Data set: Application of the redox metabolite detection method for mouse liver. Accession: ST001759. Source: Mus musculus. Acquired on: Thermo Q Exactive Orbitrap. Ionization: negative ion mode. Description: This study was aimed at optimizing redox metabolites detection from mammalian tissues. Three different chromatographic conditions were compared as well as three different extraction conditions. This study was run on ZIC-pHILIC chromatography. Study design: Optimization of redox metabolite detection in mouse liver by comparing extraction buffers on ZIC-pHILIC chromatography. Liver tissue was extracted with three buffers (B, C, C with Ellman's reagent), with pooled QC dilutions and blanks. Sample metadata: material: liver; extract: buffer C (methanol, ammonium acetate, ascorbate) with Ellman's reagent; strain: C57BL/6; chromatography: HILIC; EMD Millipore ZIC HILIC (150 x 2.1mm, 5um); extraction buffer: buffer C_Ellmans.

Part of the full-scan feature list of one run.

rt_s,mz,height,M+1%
15,91.022,5.8e5,3
52,91.022,6.0e5,3
65,91.022,5.7e5,-
73,94.981,2.5e6,1
74,91.022,5.8e5,-
92,135.971,8.9e5,-
95,91.022,5.9e5,-
104,747.521,8.5e5,44
104,819.522,5.8e5,55
104,865.509,5.5e5,57
106,885.555,1.8e6,53
106,857.524,7.1e5,46
106,834.532,5.6e5,50
106,810.534,5.5e5,48
110,298.943,1.5e6,-
110,762.513,1.4e6,44
110,738.511,6.3e5,44
110,764.528,5.9e5,41
111,283.264,1.2e6,18
112,281.249,4.4e6,19
112,866.561,2.2e6,53
112,327.233,8.0e5,27
112,303.233,6.1e5,21
113,842.561,2.1e6,52
113,844.575,9.4e5,46
115,422.997,1.4e7,18
115,379.007,1.2e7,17
115,255.233,7.6e6,19
115,818.560,3.8e6,48
115,226.018,3.5e6,9
115,279.233,2.4e6,20
115,333.014,2.0e6,16
115,350.976,1.9e6,14
115,253.217,1.8e6,16
115,374.245,1.4e6,20
115,242.013,1.3e6,9
115,846.593,6.0e5,52
115,91.022,5.7e5,-
116,318.998,1.3e6,-
116,306.985,8.4e5,14
116,408.981,5.8e6,17
116,364.991,5.7e6,15
116,153.997,3.2e6,6
116,212.002,1.6e6,8
116,227.997,5.3e5,10
119,547.963,6.3e5,26
122,258.008,5.6e5,8
124,584.358,1.5e6,31
124,582.343,7.2e5,-
124,480.310,6.3e5,26
125,498.290,1.2e6,26
125,580.327,7.6e5,30
125,201.023,5.4e5,7
126,321.044,9.9e5,16
128,171.139,1.8e6,12
128,452.279,9.0e5,-
130,556.327,4.2e6,27
130,409.237,8.8e5,-
133,512.269,9.3e5,30
137,135.971,6.9e5,-
139,514.285,4.0e6,28
139,398.102,8.2e5,18
143,94.981,2.8e6,-
146,155.986,6.7e6,6
146,172.098,1.3e6,-
146,199.976,1.2e6,7
146,254.698,9.9e5,25
146,125.988,8.4e5,-
146,161.036,6.7e5,-
146,309.102,5.9e5,13
147,414.097,1.8e6,21
147,115.076,7.9e5,7
155,91.022,5.9e5,-
159,138.020,5.8e5,-
159,135.971,5.6e5,-
165,91.022,7.2e5,-
168,170.001,1.1e6,8
183,178.992,1.9e7,8
183,148.994,1.0e7,8
183,94.981,2.8e6,-
183,147.020,7.0e5,-
183,91.022,5.8e5,-
188,222.982,4.7e6,-
188,446.971,3.1e6,-
192,121.041,2.0e6,8
192,458.909,1.6e6,17
192,447.975,5.9e5,-
194,120.999,3.4e6,7
194,122.991,9.0e5,-
195,365.975,1.2e6,-
195,107.991,7.8e5,-
195,319.970,7.8e5,17
195,414.097,6.8e5,21
197,410.960,2.4e6,16
197,144.067,8.4e5,-
200,124.994,8.4e5,-
200,134.047,6.8e5,-
203,94.981,3.0e6,-
203,91.022,6.4e5,-
204,426.937,5.6e7,17
204,138.986,1.7e6,-
204,142.963,5.6e5,-
206,110.991,3.6e6,-
206,126.968,3.3e6,-
207,120.999,2.7e6,-
207,292.964,2.4e6,-
209,154.963,8.5e6,7
209,338.958,1.4e6,-
209,289.954,7.2e5,13
210,184.961,2.2e7,7
210,228.951,5.1e6,5
210,94.981,2.9e6,-
210,153.992,1.7e6,-
210,143.108,1.1e6,-
210,822.914,8.7e5,32
210,135.971,8.6e5,-
210,382.948,6.6e5,-
216,153.992,3.5e6,11
218,122.991,1.2e7,-
218,229.998,5.2e5,-
219,394.931,9.8e5,-
221,157.123,8.6e5,-
221,258.091,7.9e5,-
221,228.996,7.7e5,-
221,257.943,7.3e5,-
222,395.000,2.1e6,-
222,812.923,1.8e6,-
223,122.991,2.6e7,-
223,153.993,6.1e6,-
223,258.008,1.3e6,-
223,257.934,1.1e6,-
223,197.977,9.2e5,-
223,416.947,8.4e5,-
223,151.994,6.4e5,-
223,257.947,6.3e5,-
223,258.020,5.9e5,-
225,189.992,6.9e5,-
225,394.916,6.7e5,-
225,141.985,6.4e5,-
225,87.996,6.0e5,-
226,184.023,1.5e6,-
226,229.998,8.2e5,-
228,398.967,1.6e6,-
228,154.997,9.0e5,-
228,395.995,5.5e5,-
229,233.977,9.7e5,-
231,276.982,4.3e6,-
231,146.007,8.6e5,-
231,305.978,8.1e5,-
232,258.004,3.5e6,-
232,212.984,2.1e6,-
232,229.975,1.7e6,-
232,234.969,1.7e6,-
232,123.986,1.5e6,-
232,153.989,1.3e6,-
232,258.028,1.2e6,-
232,141.985,9.4e5,-
232,246.970,7.8e5,-
234,110.991,3.0e7,-
234,232.974,1.5e7,-
234,233.981,8.2e6,-
234,258.000,7.4e6,-
234,304.978,6.1e6,-
234,201.992,3.0e6,-
234,168.984,2.9e6,-
234,259.970,2.1e6,-
234,226.009,1.8e6,-
234,257.955,1.8e6,-
234,228.996,1.4e6,-
234,227.202,1.0e6,-
235,394.965,9.6e8,16
235,229.987,2.3e8,-
235,153.997,1.2e8,6
235,169.992,9.7e7,7
235,790.942,7.9e7,-
235,122.991,3.8e7,-
235,792.940,1.9e7,27
235,260.992,1.1e7,24
235,107.991,9.8e6,-
235,198.990,7.7e6,-
235,199.983,4.9e6,-
235,193.008,4.6e6,-
235,276.988,4.1e6,-
235,305.970,3.1e6,-
235,87.885,2.4e6,-
235,185.969,2.1e6,-
235,202.987,1.9e6,-
235,124.987,1.9e6,-
235,258.012,1.6e6,-
235,189.979,1.5e6,-
235,257.934,1.4e6,-
235,307.003,1.1e6,-
236,308.981,1.6e7,12
237,259.977,2.0e8,-
237,140.982,1.4e7,-
237,199.010,1.2e7,15
237,205.987,1.1e7,-
237,228.013,1.0e7,17
237,154.985,8.4e6,-
237,352.971,7.3e6,-
